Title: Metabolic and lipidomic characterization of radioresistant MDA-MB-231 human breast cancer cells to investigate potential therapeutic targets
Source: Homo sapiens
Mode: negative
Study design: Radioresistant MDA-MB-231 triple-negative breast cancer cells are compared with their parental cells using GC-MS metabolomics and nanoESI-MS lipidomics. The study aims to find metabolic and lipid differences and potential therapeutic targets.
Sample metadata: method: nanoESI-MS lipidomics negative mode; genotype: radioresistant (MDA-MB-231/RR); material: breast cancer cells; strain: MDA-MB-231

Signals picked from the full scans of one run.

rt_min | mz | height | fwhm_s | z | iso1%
1.77 | 587.2 | 8.1e3 | 1 | - | -
1.77 | 593.8 | 1.0e4 | 1 | - | -
1.78 | 594.4 | 1.1e4 | 2 | - | -
1.78 | 616.1 | 9.4e3 | 8 | - | -
1.78 | 584.7 | 1.4e4 | 1 | - | -
1.78 | 565.3 | 1.1e4 | 1 | - | -
1.78 | 568.1 | 8.3e3 | 8 | - | -
1.78 | 535.2 | 8.5e3 | 10 | - | -
1.78 | 584.9 | 1.5e4 | 12 | - | -
1.79 | 584.5 | 1.3e4 | 3 | - | -
1.79 | 594.1 | 1.4e4 | 7 | - | -
1.79 | 785.3 | 9.8e3 | 7 | - | -
1.79 | 718.6 | 9.3e3 | 11 | - | -
1.79 | 760.2 | 9.3e3 | 10 | - | -
1.79 | 561.0 | 7.9e3 | 6 | - | -
1.79 | 537.0 | 1.2e4 | 9 | - | -
1.79 | 786.9 | 1.2e4 | 7 | - | -
1.79 | 747.7 | 8.5e3 | 2 | 1 | 65
1.79 | 608.6 | 7.9e3 | 16 | - | -
1.80 | 759.8 | 9.3e3 | 5 | - | -
1.80 | 610.4 | 8.4e3 | 10 | - | -
1.80 | 565.5 | 9.9e3 | 1 | - | -
1.80 | 537.3 | 9.9e3 | 2 | 1 | 38
1.80 | 578.1 | 8.8e3 | 9 | - | -
1.80 | 586.4 | 8.6e3 | 7 | - | -
1.80 | 808.2 | 8.5e3 | 16 | - | -
1.80 | 610.7 | 8.1e3 | 4 | - | -
1.81 | 786.5 | 1.4e4 | 13 | 1 | 69
1.81 | 747.6 | 8.7e3 | 7 | - | -
1.81 | 789.0 | 8.3e3 | 2 | - | -
1.81 | 788.7 | 1.3e4 | 1 | - | -
1.81 | 583.0 | 8.0e3 | 10 | - | -
1.81 | 785.7 | 1.3e4 | 7 | - | -
1.81 | 885.6 | 9.8e3 | 3 | - | -
1.81 | 586.9 | 9.4e3 | 10 | - | -
1.81 | 535.1 | 9.1e3 | 4 | - | -
1.81 | 566.1 | 9.3e3 | 4 | - | -
1.82 | 565.3 | 1.2e4 | 6 | - | -
1.82 | 585.9 | 8.8e3 | 11 | - | -
1.82 | 564.4 | 1.4e4 | 24 | - | -
1.82 | 536.7 | 9.4e3 | 1 | - | -
1.83 | 537.2 | 1.0e4 | 1 | - | -
1.83 | 786.1 | 1.5e4 | 11 | - | -
1.83 | 885.6 | 1.3e4 | 3 | 1 | 54
1.83 | 608.3 | 7.6e3 | 8 | - | -
1.83 | 584.9 | 1.6e4 | 10 | - | -
1.84 | 534.9 | 8.5e3 | 4 | - | -
1.84 | 563.2 | 1.6e4 | 2 | - | -
1.84 | 615.8 | 9.2e3 | 3 | - | -
1.84 | 788.6 | 1.5e4 | 9 | - | -
1.84 | 594.2 | 1.4e4 | 6 | - | -
1.84 | 586.5 | 8.3e3 | 5 | - | -
1.85 | 537.2 | 1.0e4 | 1 | - | -
1.85 | 610.0 | 8.0e3 | 8 | - | -
1.86 | 564.7 | 1.2e4 | 7 | - | -
1.86 | 787.5 | 9.0e3 | 7 | - | -
1.86 | 562.0 | 9.0e3 | 13 | - | -
1.86 | 747.6 | 9.3e3 | 5 | - | -
1.86 | 596.2 | 8.5e3 | 7 | - | -
1.88 | 563.2 | 1.4e4 | 1 | - | -
1.88 | 562.6 | 1.2e4 | 3 | - | -
1.88 | 564.5 | 9.4e3 | 1 | - | -
1.88 | 534.9 | 9.8e3 | 7 | - | -
1.88 | 885.3 | 7.9e3 | 1 | 1 | 87
1.88 | 562.3 | 8.4e3 | 1 | - | -
1.88 | 616.0 | 8.0e3 | 4 | - | -
1.88 | 558.8 | 7.8e3 | 6 | 1 | 53
1.88 | 565.1 | 1.4e4 | 11 | - | -
1.88 | 564.0 | 1.2e4 | 1 | - | -
1.89 | 595.3 | 7.8e3 | 6 | - | -
1.89 | 608.1 | 8.0e3 | 7 | - | -
1.89 | 786.0 | 1.7e4 | 5 | - | -
1.89 | 585.0 | 1.6e4 | 8 | - | -
1.90 | 807.5 | 8.4e3 | 6 | - | -
1.90 | 583.8 | 8.3e3 | 10 | - | -
1.90 | 885.6 | 1.2e4 | 3 | - | -
1.90 | 785.5 | 1.1e4 | 3 | - | -
1.91 | 564.3 | 1.4e4 | 13 | - | -
1.91 | 562.3 | 1.3e4 | 5 | - | -
1.91 | 788.5 | 1.1e4 | 1 | - | -
1.91 | 788.0 | 1.1e4 | 4 | - | -
1.91 | 609.0 | 8.4e3 | 3 | - | -
1.92 | 786.4 | 1.5e4 | 5 | - | -
1.92 | 537.0 | 1.3e4 | 9 | - | -
1.92 | 594.3 | 1.2e4 | 2 | - | -
1.92 | 612.2 | 7.9e3 | 9 | - | -
1.93 | 593.9 | 1.0e4 | 1 | 1 | 61
1.93 | 596.2 | 8.9e3 | 4 | 1 | 44
1.93 | 562.5 | 1.1e4 | 2 | - | -
1.93 | 616.0 | 8.5e3 | 3 | - | -
1.94 | 885.6 | 1.1e4 | 4 | - | -
1.94 | 596.3 | 8.7e3 | 1 | - | -
1.94 | 760.5 | 8.5e3 | 7 | - | -
1.94 | 564.9 | 1.4e4 | 5 | - | -
1.94 | 566.3 | 1.0e4 | 4 | - | -
1.95 | 594.4 | 9.0e3 | 1 | - | -
1.96 | 565.3 | 1.1e4 | 1 | - | -
1.96 | 608.7 | 8.4e3 | 3 | - | -
1.97 | 785.4 | 7.8e3 | 2 | - | -
1.98 | 564.5 | 1.0e4 | 2 | - | -
